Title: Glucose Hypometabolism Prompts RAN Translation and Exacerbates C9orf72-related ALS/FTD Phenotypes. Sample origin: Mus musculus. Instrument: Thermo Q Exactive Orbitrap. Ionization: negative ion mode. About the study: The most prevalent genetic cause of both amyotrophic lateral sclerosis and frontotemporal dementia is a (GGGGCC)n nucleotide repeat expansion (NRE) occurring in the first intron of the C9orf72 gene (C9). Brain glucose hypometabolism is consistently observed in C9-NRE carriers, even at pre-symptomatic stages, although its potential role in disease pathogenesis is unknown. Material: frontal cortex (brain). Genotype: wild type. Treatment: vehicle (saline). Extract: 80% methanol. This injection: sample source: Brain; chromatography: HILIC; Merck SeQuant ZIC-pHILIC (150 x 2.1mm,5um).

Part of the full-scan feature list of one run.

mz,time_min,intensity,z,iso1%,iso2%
197.852,5.99,2.1e4,-,-,-
398.143,5.99,1.8e4,-,-,-
429.050,6.02,4.3e4,-,-,-
413.168,6.02,2.7e4,-,-,-
408.072,6.02,2.6e4,-,-,-
343.095,6.02,2.2e4,-,-,-
401.051,6.04,2.9e4,-,-,-
141.011,6.04,2.4e4,-,-,-
332.128,6.04,2.0e4,-,-,-
341.085,6.04,1.9e4,-,-,-
180.034,6.04,1.8e4,-,-,-
378.061,6.06,7.2e4,-,-,-
245.078,6.08,5.4e4,-,-,-
397.056,6.08,3.3e4,-,-,-
195.087,6.08,2.2e4,-,-,-
137.035,6.10,2.7e5,1,8,-
133.992,6.10,2.6e5,-,-,-
191.073,6.10,7.5e4,-,-,-
215.994,6.10,5.4e4,-,-,-
483.086,6.10,3.9e4,-,-,-
305.099,6.10,3.1e4,-,-,-
128.030,6.10,2.7e4,-,-,-
389.095,6.10,2.0e4,-,-,-
190.077,6.10,2.0e4,-,-,-
401.083,6.12,5.7e4,-,-,-
141.023,6.12,2.1e4,-,-,-
125.900,6.14,5.2e4,-,-,-
138.056,6.14,3.3e4,-,-,-
141.056,6.17,2.3e4,-,-,-
329.085,6.17,2.0e4,-,-,-
152.986,6.19,1.0e5,-,-,-
135.023,6.19,3.6e4,-,-,-
145.025,6.19,3.4e4,-,-,-
337.016,6.19,2.0e4,-,-,-
220.009,6.21,1.1e5,-,-,-
391.030,6.21,5.6e4,-,-,-
504.139,6.21,2.0e4,-,-,-
171.008,6.23,1.7e5,1,6,35
309.026,6.23,1.3e5,1,11,-
125.900,6.23,3.8e4,-,-,-
198.027,6.23,3.1e4,-,-,-
369.038,6.23,2.8e4,-,-,-
194.987,6.23,2.5e4,-,-,-
473.032,6.23,2.3e4,-,-,-
274.993,6.23,1.8e4,-,-,-
191.083,6.25,2.4e5,1,11,-
271.070,6.25,1.5e5,1,12,-
192.990,6.25,7.7e4,-,-,-
533.075,6.25,6.7e4,1,23,-
451.072,6.25,5.9e4,-,-,-
451.041,6.25,3.9e4,-,-,-
128.031,6.25,2.9e4,-,-,-
549.049,6.25,2.3e4,-,-,-
277.043,6.25,2.2e4,-,-,-
533.044,6.25,2.0e4,-,-,-
428.122,6.25,2.0e4,-,-,-
92.025,6.27,2.5e4,-,-,-
195.052,6.27,2.2e4,-,-,-
194.049,6.27,2.2e4,-,-,-
316.982,6.27,2.1e4,-,-,-
134.817,6.27,2.1e4,-,-,-
135.037,6.29,1.4e5,-,-,-
135.072,6.29,9.0e4,-,-,-
212.002,6.29,8.5e4,-,-,-
457.058,6.29,7.9e4,-,-,-
346.119,6.29,4.7e4,-,-,-
293.021,6.29,3.9e4,-,-,-
135.040,6.29,3.3e4,-,-,-
359.046,6.29,3.2e4,-,-,-
233.008,6.29,3.0e4,-,-,-
294.048,6.29,2.8e4,-,-,-
412.970,6.29,2.4e4,-,-,-
185.045,6.29,2.3e4,-,-,-
198.954,6.29,2.3e4,-,-,-
135.042,6.29,2.2e4,-,-,-
251.004,6.29,2.0e4,-,-,-
299.037,6.31,2.8e5,1,10,-
397.036,6.31,6.1e4,-,-,-
239.016,6.31,2.5e4,-,-,-
133.052,6.31,2.1e4,-,-,-
258.921,6.33,4.6e4,-,-,-
276.931,6.33,4.4e4,-,-,-
315.011,6.33,3.9e4,-,-,-
309.048,6.33,2.6e4,-,-,-
152.046,6.33,1.8e4,-,-,-
96.970,6.36,2.1e5,-,-,-
321.019,6.36,9.2e4,1,11,-
98.967,6.36,7.3e4,-,-,-
157.013,6.36,5.6e4,-,-,-
336.993,6.36,2.2e4,-,-,-
336.898,6.36,2.1e4,-,-,-
403.022,6.38,1.8e4,-,-,-
170.833,6.40,1.0e5,-,-,-
172.830,6.40,5.6e4,-,-,-
119.046,6.40,2.2e4,-,-,-
174.829,6.40,2.1e4,-,-,-
148.906,6.42,7.0e4,-,-,-
168.836,6.42,6.6e4,-,-,-
132.868,6.42,2.5e4,-,-,-
116.035,6.44,2.3e5,-,-,-
